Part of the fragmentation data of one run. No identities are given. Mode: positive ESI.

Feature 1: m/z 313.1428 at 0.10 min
91.0543 74
149.0228 100
205.0834 34
212.1270 5
239.0747 7
271.9333 5
313.1428 39

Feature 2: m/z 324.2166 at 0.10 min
88.1174 2
149.0231 43
181.0926 5
197.9274 2
205.0859 18
222.8888 3
223.1138 5
240.1349 3
241.1530 4
279.0881 5
279.1617 31
307.1786 5
324.2198 100

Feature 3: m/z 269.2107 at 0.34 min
120.0354 4
136.0570 69
137.0593 100
251.1913 11
252.1837 5

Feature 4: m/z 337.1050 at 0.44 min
112.8938 1
136.9403 7
138.9377 23
140.9359 6
178.8751 2
192.9043 1
194.9085 1
216.1370 1
236.9166 13
237.9934 1
238.9138 15
238.9878 2
239.0695 2
239.1018 1
254.0836 1
255.0152 2
255.0947 1
255.1089 2
277.0640 1
301.2159 1
337.1042 100

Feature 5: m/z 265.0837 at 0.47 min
81.0451 7
107.0872 4
122.0714 100
126.0377 5
135.0780 6
144.0473 33
149.0217 15
166.9508 26
247.1693 4

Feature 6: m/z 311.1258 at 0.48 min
111.0443 2
112.8943 2
114.8929 6
136.9377 2
153.0525 3
163.1109 2
181.1169 3
191.1053 4
209.1155 36
212.8695 3
212.9702 6
213.1473 2
237.1111 26
255.1219 8
265.1824 2
266.1823 2
293.1714 8
293.2154 2
294.2000 2
311.1274 100

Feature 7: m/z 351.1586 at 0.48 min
112.8939 2
114.8971 1
136.9418 7
176.8854 2
182.0625 1
195.0339 1
197.1250 1
252.9149 2
253.0756 2
253.1196 10
253.1357 3
268.8333 1
269.0740 3
269.1134 6
277.0950 2
291.0717 5
291.1306 2
291.1490 1
308.1391 1
333.1705 2
333.1825 1
351.1573 100

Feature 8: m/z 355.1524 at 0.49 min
114.8930 12
136.9396 23
136.9738 10
234.0822 6
236.8805 11
255.0956 8
255.1121 10
257.1084 14
257.1270 13
261.0171 23
273.0511 11
273.1054 12
281.0798 9
281.1130 9
281.1579 12
294.9262 100
294.9926 5
295.0698 9
295.9386 11
310.8830 11
319.2260 21
338.2232 11

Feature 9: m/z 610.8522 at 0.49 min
136.9418 59
136.9754 23
176.8798 14
191.9897 11
224.2118 15
234.9137 78
316.9140 35
316.9278 22
317.0413 23
332.8909 28
332.9128 31
333.1065 14
355.1363 15
414.8895 69
415.0906 32
425.1260 27
425.1387 79
469.1481 11
507.0495 23
512.8768 61
513.0693 18
610.8450 100

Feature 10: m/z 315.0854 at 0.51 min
59.0624 11
69.0717 1
81.0714 1
88.1121 4
102.1292 2
123.0780 1
150.9769 1
153.0862 1
172.1013 1
211.9672 1
216.9277 1
233.0293 1
233.0426 1
279.2435 2
280.1953 1
280.2284 1
297.2025 3
297.2353 2
298.1583 2
298.2018 3
298.2361 2
315.0862 100

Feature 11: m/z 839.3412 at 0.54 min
425.1352 40
453.1660 100
839.3387 15

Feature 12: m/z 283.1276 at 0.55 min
91.0551 27
114.9591 10
119.0493 100
121.0291 32
126.0572 10
149.0568 37
162.9907 9
171.0239 22
196.1713 10
203.1050 10
218.1285 19
219.1369 18
230.1120 22
237.1753 15
247.1774 10
248.1294 28
265.0981 13
265.1115 41
265.1747 25
265.1958 20
265.2190 22
266.1352 61

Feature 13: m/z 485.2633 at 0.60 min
71.0614 30
283.1723 3
284.1814 3
425.1296 4
468.3411 3
485.2646 100

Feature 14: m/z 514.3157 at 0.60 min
83.0865 1
99.0937 1
100.1110 12
119.0862 5
135.0834 2
233.0513 1
245.0421 1
259.0632 1
281.1416 1
380.1039 1
415.2109 9
454.1635 5
479.3176 1
512.6649 1
512.6917 1
514.3172 100

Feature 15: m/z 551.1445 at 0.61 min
453.1674 100
551.1441 13

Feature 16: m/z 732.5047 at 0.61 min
318.3004 100
453.1673 15
454.1710 22
732.5047 10

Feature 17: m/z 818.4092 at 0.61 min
119.0848 10
281.1379 5
387.1821 30
404.2067 23
415.2112 100
432.2388 65
818.4127 51

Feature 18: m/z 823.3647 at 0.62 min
409.1618 27
437.1928 100
453.1690 9
823.3624 45

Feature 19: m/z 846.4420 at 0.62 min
119.0859 12
281.1382 9
415.2109 100
432.2376 53
846.4423 25

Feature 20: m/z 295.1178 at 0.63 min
97.0283 9
105.0605 5
123.0861 5
125.0939 7
127.0358 5
133.0632 97
149.0235 46
159.1190 5
162.0976 8
165.0558 7
172.1405 5
179.1076 7
212.0282 6
234.9134 7
237.1458 6
239.1287 6
249.2197 5
277.1131 9
277.1321 10
277.1808 24
277.2167 40
295.1198 100

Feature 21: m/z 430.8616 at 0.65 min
129.0574 5
133.0645 100
279.1245 18
281.1452 4
297.1334 89
414.1882 4
415.2158 6

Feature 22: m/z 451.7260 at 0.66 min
416.3269 100
416.3514 25
434.3339 77

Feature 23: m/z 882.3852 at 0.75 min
453.1686 53
454.1718 53
467.1826 91
468.1314 6
468.1845 100
882.3803 86

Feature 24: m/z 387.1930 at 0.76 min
175.0146 38
231.0765 6
275.0664 10
313.1196 6
314.1241 16
331.1314 90
370.1860 35
387.1938 100

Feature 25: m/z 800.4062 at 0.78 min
119.0858 9
313.1163 8
369.1821 40
386.2077 24
415.2096 100
432.2394 40
800.4146 37

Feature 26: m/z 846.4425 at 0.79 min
119.0855 8
281.1374 6
415.2109 100
432.2375 32
846.4412 20

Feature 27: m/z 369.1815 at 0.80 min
83.0516 9
175.0145 8
257.0596 12
313.1212 100
369.1824 84

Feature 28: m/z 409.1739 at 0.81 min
149.0216 1
195.1281 1
251.1789 1
392.2470 1
392.2777 2
400.8079 1
409.1723 100

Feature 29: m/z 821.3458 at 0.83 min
407.1381 10
407.1794 19
437.1939 25
453.1672 100

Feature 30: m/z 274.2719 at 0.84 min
173.1304 2
212.2374 38
239.2017 2
274.2726 100

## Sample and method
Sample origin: Homo sapiens
Method: positive mode QTOF
Strain: HuH-7_Lok
Medium: delipidated serum DMEM
Material: cells
Dose: 200 uM
Time: 24 hours
Genotype: mock
Treatment: BSA-oleic acid
Data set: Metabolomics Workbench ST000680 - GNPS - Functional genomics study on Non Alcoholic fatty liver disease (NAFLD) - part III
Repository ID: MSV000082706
